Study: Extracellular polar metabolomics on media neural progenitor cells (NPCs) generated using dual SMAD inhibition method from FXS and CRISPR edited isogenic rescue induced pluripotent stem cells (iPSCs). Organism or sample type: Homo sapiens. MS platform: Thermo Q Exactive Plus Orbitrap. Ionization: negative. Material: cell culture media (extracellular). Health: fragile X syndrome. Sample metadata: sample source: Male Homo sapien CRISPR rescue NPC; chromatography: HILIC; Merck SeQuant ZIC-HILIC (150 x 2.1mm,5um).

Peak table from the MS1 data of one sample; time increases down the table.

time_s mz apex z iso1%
443 155.910 3.0e5 - -
443 119.024 2.9e5 - -
443 228.089 2.7e5 - -
443 214.073 2.6e5 - -
443 157.907 2.5e5 - -
443 201.077 2.5e5 - -
443 239.003 2.1e5 - -
443 208.789 1.9e5 - -
443 212.094 1.9e5 - -
443 253.086 1.8e5 1 6
443 166.061 1.7e5 - -
443 211.073 1.7e5 - -
443 167.834 1.6e5 - -
443 199.062 1.5e5 - -
443 328.169 1.5e5 1 17
443 242.104 1.4e5 - -
443 151.061 1.3e5 - -
443 206.792 1.3e5 - -
443 210.786 1.1e5 - -
443 176.046 1.1e5 - -
443 215.056 9.9e4 - -
443 135.894 9.4e4 - -
443 207.789 8.0e4 - -
443 149.054 7.4e4 - -
443 263.105 6.9e4 - -
443 245.079 6.7e4 - -
443 270.111 5.9e4 - -
444 417.180 6.4e4 1 23
444 358.856 6.1e4 - -
445 293.176 3.3e5 - -
445 136.890 2.5e5 - -
445 230.904 2.0e5 1 15
445 168.831 1.9e5 - -
445 170.023 1.6e5 - -
445 130.956 1.5e5 - -
445 171.831 1.2e5 - -
445 168.066 1.1e5 - -
445 139.039 7.8e4 - -
445 153.030 7.6e4 - -
445 254.067 6.4e4 - -
445 374.869 6.2e4 1 31
445 464.861 6.5e4 1 19
446 163.839 5.2e5 - -
446 174.838 4.4e5 - -
446 212.928 2.8e5 - -
446 172.841 2.8e5 - -
446 176.836 2.4e5 - -
446 174.954 1.0e5 - -
446 316.981 7.3e4 - -
447 311.912 2.3e5 - -
447 335.902 1.1e5 - -
447 325.094 6.4e4 - -
448 138.874 7.2e5 - -
448 136.876 6.7e5 - -
448 192.087 6.6e5 - -
448 166.834 4.2e5 - -
448 336.899 4.0e5 1 25
448 257.925 2.8e5 - -
448 219.051 2.6e5 - -
448 329.923 2.6e5 - -
448 140.871 2.5e5 - -
448 277.931 1.2e5 - -
448 257.819 5.9e4 - -
448 276.932 5.9e5 - -
448 363.023 4.8e5 - -
448 234.929 8.1e4 - -
449 165.836 5.2e5 - -
449 133.886 4.0e5 - -
449 275.935 1.6e5 - -
449 267.035 1.4e5 - -
449 260.918 9.7e4 - -
449 270.798 7.2e4 - -
449 266.804 7.0e4 - -
449 323.038 6.6e4 - -
449 371.009 6.3e4 - -
449 278.929 6.3e4 - -
449 295.026 6.7e4 - -
451 93.008 7.0e5 - -
451 124.050 6.1e5 - -
451 172.062 5.6e5 - -
451 173.082 4.9e5 - -
451 187.062 4.8e5 - -
451 116.024 3.9e5 - -
451 119.024 3.9e5 - -
451 152.045 3.4e5 - -
451 164.046 3.3e5 - -
451 99.019 3.1e5 - -
451 150.030 3.0e5 - -
451 228.089 2.9e5 - -
451 200.093 2.6e5 - -
451 166.061 2.6e5 - -
451 212.094 2.5e5 - -
451 161.082 2.4e5 - -
451 133.059 2.4e5 - -
451 162.077 2.3e5 - -
451 255.100 2.0e5 - -
451 200.057 2.0e5 - -
451 193.072 2.0e5 - -
451 259.921 2.0e5 1 19
451 239.105 1.9e5 - -
451 232.084 1.9e5 - -
451 510.876 1.9e5 1 31
451 230.104 1.8e5 - -
451 229.084 1.6e5 - -
451 178.072 1.5e5 - -
451 176.057 1.5e5 - -
451 221.049 1.5e5 - -
451 177.040 1.4e5 - -
451 96.008 1.3e5 - -
451 227.104 1.3e5 - -
451 187.072 1.3e5 - -
451 362.027 1.2e5 - -
451 231.100 1.2e5 - -
451 227.069 1.2e5 - -
451 185.046 1.2e5 - -
451 170.045 1.1e5 - -
451 222.078 1.1e5 - -
451 126.019 1.1e5 - -
451 150.041 1.0e5 - -
451 371.137 9.9e4 - -
451 266.116 8.9e4 - -
451 228.052 8.5e4 - -
451 258.099 8.4e4 - -
451 242.068 8.0e4 - -
451 364.023 7.8e4 - -
451 396.865 7.6e4 1 32
451 226.109 7.5e4 - -
451 239.069 7.3e4 - -
451 257.080 7.2e4 - -
451 296.126 6.7e4 - -
451 271.095 6.5e4 - -
451 270.111 6.5e4 - -
451 252.065 6.1e4 - -
451 250.084 6.0e4 - -
451 441.000 1.1e5 1 16
451 280.104 1.0e5 - -
451 301.099 6.8e4 - -
452 246.057 7.2e5 1 9
452 134.882 6.9e5 - -
452 73.028 6.0e5 - -
452 198.954 4.5e5 - -
452 207.068 2.4e5 - -
452 328.925 1.3e5 - -
452 195.050 1.1e5 - -
452 197.957 1.0e5 - -
452 152.883 8.6e4 - -
452 249.024 6.0e4 - -
452 290.913 6.0e4 - -
452 364.889 6.0e5 - -
452 287.912 5.0e5 - -
452 311.902 1.6e5 - -
452 252.941 9.6e4 - -
452 223.028 6.6e4 - -
452 508.813 6.6e4 1 50
453 346.891 7.8e5 1 16
453 146.866 6.5e5 - -
453 144.869 6.4e5 - -
453 377.086 6.4e5 1 21
453 220.048 6.2e5 - -
453 197.022 4.7e5 - -
453 366.886 2.8e5 1 21
453 148.863 2.5e5 - -
453 121.032 1.8e5 - -
453 110.925 1.4e5 - -
453 78.958 1.4e5 - -
453 268.801 8.9e4 - -
453 348.876 8.3e4 - -
453 120.028 7.2e4 - -
454 484.880 2.2e5 1 27
455 233.924 6.9e5 - -
455 310.902 6.6e5 - -
455 292.892 5.5e5 - -
455 234.921 4.7e5 - -
455 370.869 4.1e5 1 28
455 268.901 3.5e5 - -
455 196.064 2.2e5 - -
455 289.909 2.1e5 - -
455 94.971 1.8e5 - -
455 290.906 1.6e5 - -
455 130.035 1.5e5 - -
455 293.891 1.4e5 - -
455 388.892 1.4e5 - -
455 132.041 1.3e5 - -
455 187.097 1.3e5 - -
455 442.867 1.2e5 1 24
455 112.922 1.2e5 - -
455 295.050 1.2e5 - -
455 137.939 1.1e5 - -
455 279.039 1.0e5 - -
455 126.902 9.8e4 - -
455 294.888 9.7e4 - -
455 312.899 9.7e4 - -
455 297.004 7.5e4 - -
455 262.784 7.5e4 - -
455 274.880 5.8e4 - -
455 346.879 1.7e5 1 24
455 365.889 1.2e5 - -
455 430.836 1.1e5 - -
455 288.916 6.6e4 - -
456 105.018 3.9e5 - -
